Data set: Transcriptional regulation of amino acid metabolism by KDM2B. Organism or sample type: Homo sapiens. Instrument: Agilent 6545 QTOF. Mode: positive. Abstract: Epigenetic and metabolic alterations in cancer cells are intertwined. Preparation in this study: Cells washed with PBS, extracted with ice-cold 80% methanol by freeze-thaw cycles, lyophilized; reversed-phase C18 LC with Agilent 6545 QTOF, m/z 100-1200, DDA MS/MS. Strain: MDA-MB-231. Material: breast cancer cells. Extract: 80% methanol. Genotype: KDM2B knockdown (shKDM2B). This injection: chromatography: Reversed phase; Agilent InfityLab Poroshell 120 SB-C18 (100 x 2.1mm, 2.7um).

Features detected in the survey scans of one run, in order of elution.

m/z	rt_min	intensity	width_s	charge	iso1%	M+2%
373.3654	18.25	2.0e5	8	-	-	-
340.3473	18.25	1.9e5	13	-	-	-
369.3502	18.27	6.1e5	12	-	-	-
679.6756	18.27	2.7e5	7	1	48	-
139.0416	18.27	1.8e5	6	-	-	-
311.2935	18.27	1.8e5	13	-	-	-
625.3795	18.27	1.6e5	16	-	-	-
459.3006	18.28	6.0e5	7	1	30	-
108.0808	18.28	2.4e5	61	-	-	-
521.3722	18.28	1.9e5	7	-	-	-
407.2780	18.28	1.8e5	4	-	-	-
474.4490	18.28	1.6e5	21	-	-	-
440.4086	18.28	1.6e5	4	-	-	-
100.1122	18.29	1.0e6	64	-	-	-
658.5247	18.29	3.8e5	12	1	63	-
572.5321	18.29	3.3e5	61	-	-	-
489.3121	18.29	3.2e5	6	-	-	-
523.4372	18.29	1.9e5	15	-	-	-
188.1286	18.29	1.5e5	73	-	-	-
401.3407	18.30	1.0e6	6	1	28	-
456.4671	18.30	9.1e5	24	-	-	-
403.2497	18.30	6.3e5	8	1	22	-
482.3680	18.31	1.7e5	30	-	-	-
292.1746	18.32	1.6e5	6	-	-	-
297.2777	18.34	5.3e5	6	-	-	-
370.3537	18.34	1.8e5	12	-	-	-
210.0062	18.34	1.5e5	148	-	-	-
442.4511	18.35	1.1e6	19	-	-	-
586.5474	18.35	9.5e5	59	-	-	-
846.6505	18.35	3.9e5	8	1	44	-
470.4373	18.35	2.4e5	11	-	-	-
515.4124	18.35	2.3e5	16	1	37	-
601.4148	18.35	2.1e5	21	-	-	-
373.3765	18.35	2.0e5	7	-	-	-
278.1590	18.35	1.6e5	58	-	-	-
439.4320	18.35	1.5e5	15	-	-	-
197.1530	18.35	1.5e5	32	-	-	-
532.4380	18.36	6.4e5	20	1	42	-
270.2783	18.36	4.1e5	5	-	-	-
365.2700	18.36	2.2e5	45	-	-	-
328.3199	18.36	1.7e5	13	-	-	-
283.2618	18.38	1.1e6	6	1	20	-
401.3795	18.38	4.2e5	9	-	-	-
173.0283	18.38	2.8e5	44	-	-	-
443.4543	18.38	1.6e5	8	-	-	-
211.1797	18.38	1.4e5	21	-	-	-
300.2888	18.39	3.4e5	6	-	-	-
839.8390	18.39	1.7e5	10	-	-	-
139.1224	18.42	1.5e5	16	-	-	-
332.3301	18.43	1.6e5	8	-	-	-
144.9803	18.44	2.2e5	26	-	-	-
113.0596	18.44	1.9e5	11	-	-	-
308.2939	18.45	4.5e5	6	-	-	-
129.9795	18.45	4.1e5	11	-	-	-
547.3979	18.45	3.6e5	10	-	-	-
169.0854	18.47	2.2e5	39	-	-	-
246.9432	18.47	1.9e5	28	-	-	-
209.0325	18.47	1.6e5	31	-	-	-
100.0759	18.49	1.1e6	32	-	-	-
103.0068	18.49	5.6e5	33	-	-	-
167.9821	18.49	1.8e5	36	-	-	-
117.1022	18.50	2.9e5	44	-	-	-
138.9829	18.50	2.3e5	18	-	-	-
278.9696	18.50	2.1e5	10	-	-	-
83.0607	18.51	2.0e5	66	-	-	-
163.1325	18.52	2.1e5	48	-	-	-
177.0066	18.53	7.2e5	36	-	-	-
84.9600	18.53	7.1e5	42	-	-	-
153.0047	18.53	5.2e5	48	-	-	-
374.3249	18.53	4.4e5	7	-	-	-
213.1841	18.53	2.4e5	9	-	-	-
190.0380	18.53	2.3e5	34	-	-	-
150.0150	18.54	6.0e5	36	-	-	-
121.9871	18.54	3.6e5	227	-	-	-
357.2990	18.54	1.4e5	6	-	-	-
125.9860	18.55	5.3e5	35	-	-	-
358.2394	18.57	2.3e5	10	-	-	-
279.1582	18.57	2.0e5	27	1	22	-
201.0055	18.64	2.6e5	77	-	-	-
120.9792	18.67	1.0e6	198	-	-	-
262.9150	18.67	4.9e5	53	-	-	-
294.9412	18.68	4.8e5	45	-	-	-
172.9782	18.72	7.3e5	24	-	-	-
131.9611	18.72	3.7e5	89	-	-	-
174.9749	18.73	4.2e5	32	-	-	-
195.0173	18.74	2.1e5	34	-	-	-
112.9997	18.82	1.9e5	41	-	-	-
219.1850	18.82	1.9e5	27	-	-	-
91.0564	18.83	4.8e5	77	-	-	-
141.0497	18.83	2.7e5	29	-	-	-
128.9793	18.83	2.7e5	34	-	-	-
117.9821	18.84	1.4e5	27	-	-	-
171.9889	18.85	3.7e5	46	-	-	-
129.1384	18.85	2.5e5	19	-	-	-
131.1539	18.87	1.3e6	25	-	-	-
126.9813	18.88	5.3e5	28	-	-	-
218.1646	18.88	3.3e5	34	-	-	-
205.1690	18.89	1.5e5	29	-	-	-
127.9790	18.92	1.0e6	68	-	-	-
192.9789	18.92	8.3e5	57	-	-	-
192.0079	18.92	7.8e5	44	-	-	-
310.9136	18.92	7.5e5	39	-	-	-
143.1539	18.92	5.9e5	26	-	-	-
139.0540	18.92	4.2e5	35	-	-	-
156.9522	18.92	3.6e5	66	-	-	-
161.9974	18.92	1.5e5	10	-	-	-
278.8875	18.93	5.1e5	41	-	-	-
136.0212	18.93	2.3e5	14	-	-	-
231.1848	18.93	1.9e5	32	-	-	-
154.9553	18.95	1.1e6	64	-	-	-
160.0051	18.95	1.0e6	55	-	-	-
186.9812	18.95	3.2e5	68	-	-	-
130.9625	18.96	4.3e5	50	-	-	-
300.8847	18.96	1.5e5	32	-	-	-
100.1122	18.97	7.2e5	27	-	-	-
399.1290	18.97	3.4e5	25	-	-	-
117.1385	18.98	5.9e5	26	-	-	-
146.9735	18.99	1.9e5	61	-	-	-
210.1958	18.99	1.8e5	29	-	-	-
239.9918	19.05	2.0e5	46	-	-	-
188.2114	19.06	2.3e5	23	-	-	-
178.1416	19.06	1.7e5	28	-	-	-
133.9590	19.06	1.7e5	45	-	-	-
119.9801	19.08	1.8e5	30	-	-	-
531.8351	19.08	1.5e5	25	-	-	-
177.1379	19.10	1.3e6	30	-	-	-
88.9688	19.11	1.5e5	71	-	-	-
136.0613	19.12	2.0e5	12	-	-	-
145.1694	19.15	4.8e5	31	-	-	-
295.9269	19.15	4.1e5	39	-	-	-
127.0344	19.15	2.9e5	12	-	-	-
233.1832	19.15	2.3e5	32	-	-	-
399.3790	19.15	1.8e5	19	-	-	-
160.9896	19.16	5.1e5	46	-	-	-
125.0388	19.16	4.1e5	81	-	-	-
194.1170	19.16	3.9e5	61	-	-	-
193.1692	19.16	2.3e5	34	-	-	-
246.1959	19.16	1.9e5	41	1	21	-
145.9895	19.18	2.9e5	129	-	-	-
153.0333	19.20	2.7e5	50	-	-	-
182.0229	19.21	8.4e5	35	-	-	-
398.8777	19.21	2.9e5	28	-	-	-
182.9946	19.23	2.5e5	7	-	-	-
90.0916	19.28	2.2e5	128	-	-	-
281.9110	19.37	1.5e5	54	-	-	-
185.9735	19.41	4.0e5	66	-	-	-
149.9970	19.41	3.4e5	51	-	-	-
294.9187	19.43	7.5e5	48	-	-	-
100.1122	19.44	4.2e5	4	-	-	-
309.9061	19.46	3.1e5	54	-	-	-
205.0025	19.48	3.7e5	93	-	-	-
181.0283	19.49	3.6e5	29	-	-	-
130.9874	19.51	2.4e5	56	-	-	-
194.0070	19.52	5.4e5	67	-	-	-
100.0759	19.53	3.9e5	7	-	-	-
272.9162	19.53	2.7e5	50	-	-	-
119.9866	19.56	2.3e5	66	-	-	-
100.1122	19.62	3.8e5	8	-	-	-
172.0319	19.63	6.2e5	57	-	-	-
171.0331	19.64	6.7e5	58	-	-	-
280.9031	19.71	2.1e5	74	-	-	-
308.8982	19.72	2.6e5	73	-	-	-
123.0550	19.80	4.8e5	81	-	-	-
168.0073	19.80	2.3e5	61	-	-	-
145.0492	19.88	1.8e5	65	-	-	-
271.9082	19.98	1.9e5	79	-	-	-
178.9630	20.14	5.7e5	72	-	-	-
104.1070	20.15	5.6e5	11	-	-	-
91.0392	20.22	1.6e5	41	-	-	-
122.9738	20.45	4.8e5	43	-	-	-
90.0553	20.76	1.9e5	11	-	-	-
179.0630	20.94	4.6e5	4	-	-	-
104.0707	21.30	2.2e5	6	-	-	-
182.9844	21.37	1.8e5	248	-	-	-
113.9637	21.45	1.9e5	180	-	-	-
122.9738	21.51	4.5e5	39	-	-	-
162.9683	21.57	1.8e5	5	-	-	-
90.0553	21.61	2.0e5	13	-	-	-
162.9913	21.74	1.7e5	9	-	-	-
123.0550	21.80	4.3e5	7	-	-	-
104.1071	21.80	3.6e5	39	-	-	-
123.0550	21.92	4.0e5	6	-	-	-
136.0212	21.92	2.7e5	326	-	-	-
158.0960	21.92	1.5e5	4	-	-	-
122.9738	22.13	4.3e5	107	-	-	-
100.1122	22.13	3.1e5	11	-	-	-
90.0553	22.21	2.1e5	49	-	-	-
90.0916	22.43	1.9e5	10	-	-	-
104.0707	22.51	2.1e5	9	-	-	-
90.0553	22.68	2.1e5	59	-	-	-
104.0707	22.89	2.4e5	4	-	-	-
104.0707	23.03	2.3e5	11	-	-	-
136.9529	23.13	4.1e5	20	-	-	-
104.1071	23.18	3.5e5	25	-	-	-
149.0119	23.44	2.3e5	9	-	-	-
158.1535	23.58	1.5e5	140	-	-	-
123.0550	23.59	3.6e5	6	-	-	-
136.9891	23.60	3.9e5	6	-	-	-
149.0957	23.62	1.4e5	16	-	-	-
104.1070	23.86	3.2e5	49	-	-	-
148.9758	24.04	2.3e5	14	-	-	-
104.1071	24.47	3.2e5	57	-	-	-
122.9738	24.60	3.8e5	87	-	-	-
90.0553	24.95	1.9e5	48	-	-	-
98.9844	25.03	1.8e5	10	-	-	-
158.0960	25.27	2.0e5	19	-	-	-
149.0957	25.32	1.5e5	136	-	-	-
148.9758	25.49	2.5e5	136	-	-	-
90.0916	25.57	1.6e5	12	-	-	-
98.9844	25.58	1.8e5	6	-	-	-
90.0553	25.76	1.7e5	17	-	-	-
104.1070	25.90	3.6e5	140	-	-	-
98.9844	25.90	1.8e5	29	-	-	-
90.0916	25.95	1.7e5	7	-	-	-
90.0553	26.21	1.7e5	23	-	-	-
90.0916	26.27	1.6e5	6	-	-	-
149.0118	26.42	2.1e5	6	-	-	-
98.9844	26.48	1.7e5	9	-	-	-
99.0442	26.54	1.9e5	13	-	-	-
98.9844	26.63	1.9e5	9	-	-	-
98.9844	26.97	1.7e5	8	-	-	-
90.0916	27.25	1.4e5	7	-	-	-
158.0960	27.50	1.7e5	18	-	-	-
99.0442	27.89	1.7e5	13	-	-	-
104.1071	27.91	2.6e5	16	-	-	-
158.0960	28.05	1.5e5	17	-	-	-
99.0442	28.10	1.8e5	14	-	-	-
104.0707	28.23	1.9e5	5	-	-	-
98.9844	28.27	1.6e5	19	-	-	-
104.1070	28.38	3.5e5	11	-	-	-
99.0442	28.50	1.7e5	8	-	-	-
104.0707	28.69	2.0e5	13	-	-	-
99.0442	28.75	1.9e5	23	-	-	-
98.9844	29.14	1.6e5	4	-	-	-
104.1071	29.35	3.0e5	30	-	-	-
104.1071	29.84	2.5e5	9	-	-	-
